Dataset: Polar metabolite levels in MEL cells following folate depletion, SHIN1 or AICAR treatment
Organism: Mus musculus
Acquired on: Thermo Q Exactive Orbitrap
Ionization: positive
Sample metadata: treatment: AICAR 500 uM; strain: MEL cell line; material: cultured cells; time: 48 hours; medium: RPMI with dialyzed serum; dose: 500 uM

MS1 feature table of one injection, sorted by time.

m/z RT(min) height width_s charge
702.542 2.14 9.6e5 40 -
300.290 2.14 9.5e5 19 1
775.640 2.14 9.4e5 23 -
731.606 2.14 8.7e5 17 -
516.302 2.14 8.4e5 7 1
331.108 2.14 7.7e5 6 -
795.605 2.14 7.6e5 4 -
472.276 2.14 6.5e5 7 1
815.691 2.14 6.5e5 7 -
468.309 2.14 5.7e5 14 -
294.082 2.14 5.4e5 9 -
382.347 2.14 4.9e5 6 -
343.296 2.14 4.6e5 9 1
520.509 2.14 4.6e5 4 -
333.129 2.14 4.4e5 6 -
432.311 2.14 4.3e5 9 -
414.216 2.14 4.2e5 6 -
357.181 2.14 3.8e5 7 -
383.331 2.14 3.7e5 10 -
367.180 2.14 3.7e5 4 -
450.322 2.14 3.6e5 10 -
380.331 2.14 3.3e5 4 -
303.122 2.14 3.0e5 4 -
355.225 2.14 3.0e5 4 -
347.083 2.14 2.9e5 3 -
270.061 2.14 2.6e5 7 -
301.285 2.14 2.6e5 6 -
362.108 2.14 2.5e5 6 -
384.363 2.14 2.4e5 4 -
447.333 2.14 2.4e5 4 -
388.254 2.14 1.8e6 9 1
321.133 2.14 9.5e5 6 1
268.066 2.16 2.0e6 5 -
193.144 2.16 1.5e6 9 -
290.087 2.16 9.7e5 6 -
259.043 2.16 7.8e5 4 -
336.129 2.16 7.5e5 5 -
229.034 2.16 6.2e5 6 -
517.100 2.16 3.1e5 9 -
408.114 2.16 2.9e5 6 -
266.173 2.16 2.9e5 6 -
289.249 2.16 2.5e5 4 -
347.108 2.16 2.4e5 7 -
508.130 2.17 1.0e6 9 1
119.082 2.19 2.2e6 11 -
192.125 2.19 2.1e6 22 -
115.087 2.19 2.0e6 20 -
167.129 2.19 1.6e6 24 -
99.092 2.19 1.5e6 10 -
194.140 2.19 1.4e6 11 -
87.055 2.19 1.2e6 19 -
86.084 2.19 8.9e5 9 -
231.135 2.19 8.3e5 11 -
108.056 2.19 7.6e5 16 -
121.064 2.19 6.7e5 13 -
229.119 2.19 6.6e5 10 -
219.135 2.19 6.6e5 6 -
127.098 2.19 6.4e5 10 -
120.056 2.19 4.4e5 7 -
253.141 2.19 3.2e5 4 -
270.146 2.19 3.1e5 9 -
256.131 2.19 2.7e5 7 -
130.098 2.21 2.0e6 24 -
109.076 2.21 1.5e6 7 -
144.113 2.21 1.5e6 32 -
208.119 2.21 1.4e6 26 -
164.093 2.21 1.3e6 23 -
204.125 2.21 1.0e6 24 -
100.087 2.21 9.9e5 6 -
140.118 2.21 9.7e5 24 -
74.060 2.21 9.7e5 29 -
158.093 2.21 9.0e5 19 -
111.079 2.21 9.0e5 6 -
206.140 2.21 8.5e5 17 -
114.103 2.21 8.4e5 24 -
210.135 2.21 8.3e5 19 -
179.129 2.21 7.3e5 23 -
180.125 2.21 6.7e5 22 -
235.130 2.21 4.4e5 9 -
258.146 2.21 4.3e5 4 -
84.044 2.21 4.3e5 9 -
327.202 2.21 3.9e5 4 -
150.066 2.21 3.9e5 6 -
288.157 2.21 2.9e5 7 -
265.141 2.21 2.9e5 14 -
251.125 2.21 2.8e5 3 -
263.162 2.21 2.7e5 4 -
491.104 2.21 8.4e5 9 1
332.098 2.23 2.0e6 6 1
148.061 2.23 2.0e6 9 -
251.176 2.23 2.0e6 5 1
283.175 2.23 1.9e6 5 -
162.076 2.23 1.6e6 13 -
232.045 2.23 1.3e6 6 -
281.098 2.23 1.2e6 5 -
169.097 2.23 1.1e6 10 -
310.249 2.23 1.0e6 7 1
114.055 2.23 9.5e5 13 -
256.082 2.23 9.2e5 6 -
276.144 2.23 8.7e5 5 -
